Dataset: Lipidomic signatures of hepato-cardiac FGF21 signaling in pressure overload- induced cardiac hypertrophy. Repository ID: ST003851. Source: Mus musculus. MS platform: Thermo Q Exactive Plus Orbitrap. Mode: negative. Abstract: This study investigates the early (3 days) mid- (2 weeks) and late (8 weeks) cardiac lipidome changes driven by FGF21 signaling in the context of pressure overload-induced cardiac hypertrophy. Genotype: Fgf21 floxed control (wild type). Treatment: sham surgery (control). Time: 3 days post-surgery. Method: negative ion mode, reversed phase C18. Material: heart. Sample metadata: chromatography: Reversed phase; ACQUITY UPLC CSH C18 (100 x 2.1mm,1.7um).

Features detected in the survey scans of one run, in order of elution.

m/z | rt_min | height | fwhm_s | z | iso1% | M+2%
866.548 | 6.63 | 7.3e4 | 9 | - | - | -
418.997 | 6.63 | 7.1e4 | 14 | - | - | -
607.023 | 6.63 | 7.0e4 | 13 | - | - | -
206.988 | 6.64 | 9.6e4 | 23 | - | - | -
483.009 | 6.64 | 9.3e4 | 26 | - | - | -
164.996 | 6.64 | 8.9e4 | 19 | - | - | -
593.044 | 6.64 | 8.7e4 | 22 | - | - | -
661.032 | 6.64 | 8.0e4 | 21 | - | - | -
527.015 | 6.64 | 7.7e4 | 9 | - | - | -
625.050 | 6.64 | 6.9e4 | 19 | - | - | -
185.002 | 6.64 | 6.7e4 | 9 | - | - | -
266.990 | 6.64 | 6.7e4 | 7 | - | - | -
327.008 | 6.64 | 6.3e4 | 4 | - | - | -
838.542 | 6.65 | 1.5e5 | 12 | - | - | -
874.561 | 6.65 | 1.3e5 | 28 | - | - | -
413.006 | 6.65 | 8.6e4 | 24 | - | - | -
248.999 | 6.65 | 8.4e4 | 17 | - | - | -
521.044 | 6.65 | 7.5e4 | 8 | - | - | -
665.044 | 6.65 | 7.3e4 | 11 | - | - | -
655.041 | 6.65 | 7.2e4 | 17 | - | - | -
479.016 | 6.65 | 7.1e4 | 10 | - | - | -
249.019 | 6.65 | 7.1e4 | 12 | - | - | -
467.034 | 6.65 | 7.1e4 | 20 | - | - | -
659.036 | 6.65 | 6.9e4 | 15 | - | - | -
565.012 | 6.65 | 6.8e4 | 21 | - | - | -
331.023 | 6.66 | 1.1e5 | 15 | - | - | -
271.001 | 6.66 | 9.9e4 | 15 | - | - | -
569.024 | 6.66 | 9.4e4 | 20 | - | - | -
180.989 | 6.66 | 9.3e4 | 38 | - | - | -
367.021 | 6.66 | 7.7e4 | 22 | - | - | -
281.006 | 6.66 | 7.3e4 | 24 | - | - | -
298.996 | 6.66 | 7.3e4 | 21 | - | - | -
595.023 | 6.66 | 7.2e4 | 22 | - | - | -
683.035 | 6.66 | 6.8e4 | 13 | - | - | -
443.016 | 6.66 | 6.5e4 | 6 | - | - | -
573.020 | 6.66 | 6.3e4 | 5 | - | - | -
473.026 | 6.66 | 6.2e4 | 8 | - | - | -
515.015 | 6.67 | 9.4e4 | 17 | - | - | -
930.461 | 6.67 | 9.0e4 | 10 | - | - | -
216.992 | 6.67 | 9.0e4 | 21 | - | - | -
183.006 | 6.67 | 8.6e4 | 22 | - | - | -
361.013 | 6.67 | 7.5e4 | 10 | - | - | -
491.034 | 6.67 | 7.5e4 | 17 | - | - | -
399.011 | 6.68 | 9.1e4 | 23 | - | - | -
202.996 | 6.68 | 8.2e4 | 10 | - | - | -
171.006 | 6.68 | 7.9e4 | 16 | - | - | -
505.033 | 6.68 | 6.9e4 | 14 | - | - | -
587.036 | 6.68 | 6.7e4 | 8 | - | - | -
597.056 | 6.68 | 6.6e4 | 16 | - | - | -
329.005 | 6.68 | 6.5e4 | 12 | - | - | -
499.021 | 6.68 | 6.3e4 | 19 | - | - | -
549.038 | 6.68 | 6.3e4 | 21 | - | - | -
463.023 | 6.69 | 1.2e5 | 36 | - | - | -
212.997 | 6.69 | 1.0e5 | 13 | - | - | -
413.026 | 6.69 | 9.7e4 | 12 | - | - | -
856.512 | 6.69 | 9.4e4 | 8 | 1 | 58 | -
252.994 | 6.69 | 9.0e4 | 21 | - | - | -
363.030 | 6.69 | 8.3e4 | 14 | - | - | -
315.008 | 6.69 | 7.2e4 | 20 | - | - | -
814.541 | 6.69 | 6.7e4 | 10 | - | - | -
844.551 | 6.70 | 2.5e5 | 12 | 1 | 60 | -
231.931 | 6.70 | 2.2e5 | 17 | - | - | -
200.118 | 6.70 | 1.1e5 | 23 | - | - | -
772.531 | 6.70 | 8.5e4 | 6 | - | - | -
523.023 | 6.70 | 8.2e4 | 13 | - | - | -
481.013 | 6.70 | 7.9e4 | 21 | - | - | -
403.022 | 6.70 | 7.6e4 | 8 | - | - | -
873.551 | 6.70 | 7.5e4 | 6 | - | - | -
533.006 | 6.70 | 6.9e4 | 9 | - | - | -
697.050 | 6.70 | 6.7e4 | 16 | - | - | -
395.036 | 6.70 | 6.6e4 | 19 | - | - | -
262.995 | 6.71 | 9.3e4 | 12 | - | - | -
859.444 | 6.71 | 8.2e4 | 9 | - | - | -
230.988 | 6.71 | 7.8e4 | 14 | - | - | -
639.029 | 6.71 | 6.6e4 | 22 | - | - | -
285.001 | 6.72 | 9.3e4 | 8 | - | - | -
860.546 | 6.72 | 8.8e4 | 11 | - | - | -
445.032 | 6.72 | 8.7e4 | 13 | - | - | -
391.003 | 6.72 | 7.6e4 | 21 | - | - | -
334.998 | 6.72 | 6.8e4 | 13 | - | - | -
253.010 | 6.72 | 6.3e4 | 7 | - | - | -
287.013 | 6.72 | 6.3e4 | 20 | - | - | -
790.703 | 6.74 | 1.2e5 | 6 | 1 | 79 | -
214.993 | 6.74 | 1.0e5 | 29 | - | - | -
992.461 | 6.74 | 1.0e5 | 7 | - | - | -
431.016 | 6.74 | 1.0e5 | 17 | - | - | -
657.039 | 6.74 | 8.6e4 | 14 | - | - | -
890.465 | 6.74 | 8.5e4 | 5 | - | - | -
545.026 | 6.74 | 7.8e4 | 24 | - | - | -
693.038 | 6.74 | 6.7e4 | 18 | - | - | -
565.032 | 6.74 | 6.6e4 | 17 | - | - | -
832.424 | 6.74 | 6.5e4 | 3 | - | - | -
274.996 | 6.74 | 6.4e4 | 13 | - | - | -
321.018 | 6.75 | 9.0e4 | 8 | - | - | -
385.011 | 6.75 | 6.7e4 | 16 | - | - | -
258.901 | 6.76 | 2.3e5 | 10 | - | - | -
201.858 | 6.76 | 1.3e5 | 10 | - | - | -
339.200 | 6.76 | 9.3e4 | 24 | - | - | -
377.025 | 6.76 | 9.0e4 | 19 | - | - | -
245.004 | 6.76 | 9.0e4 | 14 | - | - | -
789.697 | 6.76 | 6.9e4 | 9 | - | - | -
255.006 | 6.76 | 6.8e4 | 21 | - | - | -
325.185 | 6.78 | 1.7e5 | 21 | - | - | -
473.283 | 6.78 | 1.0e5 | 18 | - | - | -
559.041 | 6.78 | 9.2e4 | 22 | - | - | -
605.027 | 6.78 | 8.5e4 | 9 | - | - | -
262.995 | 6.78 | 7.7e4 | 9 | - | - | -
244.985 | 6.78 | 6.7e4 | 10 | - | - | -
561.020 | 6.78 | 6.5e4 | 14 | - | - | -
601.052 | 6.78 | 6.3e4 | 15 | - | - | -
358.996 | 6.79 | 7.8e4 | 23 | - | - | -
389.006 | 6.79 | 7.4e4 | 11 | - | - | -
491.017 | 6.79 | 6.3e4 | 4 | - | - | -
695.035 | 6.80 | 8.4e4 | 5 | - | - | -
983.482 | 6.81 | 1.0e5 | 3 | - | - | -
591.048 | 6.81 | 8.5e4 | 20 | - | - | -
499.004 | 6.81 | 7.0e4 | 8 | - | - | -
339.008 | 6.82 | 1.0e5 | 5 | - | - | -
555.030 | 6.82 | 7.4e4 | 23 | - | - | -
187.941 | 6.83 | 1.0e5 | 10 | - | - | -
381.020 | 6.83 | 1.0e5 | 7 | - | - | -
895.545 | 6.83 | 1.0e5 | 12 | - | - | -
495.029 | 6.83 | 9.4e4 | 27 | - | - | -
617.026 | 6.83 | 6.7e4 | 23 | - | - | -
910.439 | 6.84 | 1.6e5 | 16 | - | - | -
311.169 | 6.84 | 1.4e5 | 23 | - | - | -
557.025 | 6.84 | 1.0e5 | 10 | - | - | -
445.012 | 6.84 | 8.6e4 | 8 | - | - | -
589.032 | 6.84 | 7.7e4 | 12 | - | - | -
633.058 | 6.84 | 6.3e4 | 9 | - | - | -
862.554 | 6.85 | 1.8e5 | 7 | - | - | -
912.441 | 6.87 | 1.7e5 | 18 | - | - | -
780.519 | 6.87 | 1.6e5 | 14 | - | - | -
321.018 | 6.87 | 9.8e4 | 4 | - | - | -
397.013 | 6.88 | 8.8e4 | 19 | - | - | -
411.010 | 6.88 | 7.0e4 | 21 | - | - | -
921.461 | 6.89 | 2.8e5 | 6 | 1 | 32 | -
816.534 | 6.89 | 1.5e5 | 10 | - | - | -
904.599 | 6.89 | 1.2e5 | 6 | - | - | -
831.499 | 6.89 | 1.0e5 | 7 | - | - | -
567.029 | 6.89 | 8.9e4 | 25 | - | - | -
865.442 | 6.91 | 2.7e5 | 9 | - | - | -
767.543 | 6.91 | 1.7e5 | 11 | - | - | -
975.490 | 6.91 | 1.6e5 | 12 | - | - | -
317.007 | 6.91 | 1.4e5 | 10 | - | - | -
299.015 | 6.91 | 1.3e5 | 3 | - | - | -
761.819 | 6.91 | 1.2e5 | 9 | - | - | -
807.538 | 6.91 | 1.1e5 | 24 | - | - | -
485.024 | 6.91 | 1.1e5 | 7 | - | - | -
776.526 | 6.91 | 9.5e4 | 6 | - | - | -
205.008 | 6.91 | 8.2e4 | 7 | - | - | -
940.538 | 6.92 | 1.8e5 | 9 | - | - | -
796.529 | 6.92 | 1.4e5 | 7 | - | - | -
575.053 | 6.92 | 1.1e5 | 11 | - | - | -
849.548 | 6.93 | 2.2e5 | 7 | - | - | -
152.995 | 6.93 | 1.0e5 | 12 | - | - | -
481.013 | 6.93 | 9.0e4 | 16 | - | - | -
703.043 | 6.93 | 6.8e4 | 8 | - | - | -
349.013 | 6.94 | 1.8e5 | 4 | - | - | -
595.022 | 6.94 | 1.2e5 | 11 | - | - | -
447.028 | 6.94 | 1.2e5 | 25 | - | - | -
763.198 | 6.94 | 1.1e5 | 11 | - | - | -
621.038 | 6.94 | 1.0e5 | 13 | - | - | -
597.039 | 6.94 | 6.7e4 | 5 | - | - | -
806.535 | 6.95 | 2.8e5 | 10 | - | - | -
830.497 | 6.95 | 2.4e5 | 8 | - | - | -
257.005 | 6.95 | 9.9e4 | 11 | - | - | -
619.042 | 6.95 | 8.3e4 | 11 | - | - | -
675.046 | 6.95 | 8.0e4 | 5 | - | - | -
563.016 | 6.95 | 8.0e4 | 22 | - | - | -
537.018 | 6.95 | 7.8e4 | 6 | - | - | -
744.499 | 6.96 | 1.8e5 | 6 | - | - | -
235.003 | 6.96 | 1.1e5 | 31 | - | - | -
299.016 | 6.96 | 1.1e5 | 22 | - | - | -
421.013 | 6.96 | 9.9e4 | 16 | - | - | -
503.017 | 6.96 | 9.7e4 | 5 | - | - | -
267.006 | 6.96 | 9.2e4 | 12 | - | - | -
597.019 | 6.96 | 8.6e4 | 14 | - | - | -
377.025 | 6.96 | 8.2e4 | 6 | - | - | -
623.018 | 6.96 | 7.7e4 | 7 | - | - | -
187.097 | 6.96 | 7.3e4 | 9 | - | - | -
545.025 | 6.98 | 1.1e5 | 7 | - | - | -
623.035 | 6.98 | 8.7e4 | 10 | - | - | -
169.086 | 6.98 | 8.6e4 | 68 | - | - | -
629.044 | 6.98 | 8.0e4 | 7 | - | - | -
487.021 | 6.98 | 7.8e4 | 19 | - | - | -
818.572 | 6.98 | 7.1e4 | 5 | - | - | -
856.588 | 6.99 | 1.4e5 | 11 | - | - | -
613.031 | 6.99 | 1.0e5 | 4 | - | - | -
229.009 | 6.99 | 8.8e4 | 15 | - | - | -
427.021 | 6.99 | 8.5e4 | 4 | - | - | -
792.556 | 7.01 | 2.0e5 | 10 | 1 | 63 | -
381.020 | 7.01 | 1.8e5 | 8 | - | - | -
513.019 | 7.01 | 1.3e5 | 14 | - | - | -
473.283 | 7.01 | 1.2e5 | 6 | - | - | -
623.054 | 7.01 | 1.1e5 | 17 | - | - | -
183.006 | 7.01 | 1.1e5 | 6 | - | - | -
527.035 | 7.01 | 1.1e5 | 9 | - | - | -
281.005 | 7.01 | 9.4e4 | 11 | - | - | -
475.022 | 7.01 | 8.1e4 | 8 | - | - | -
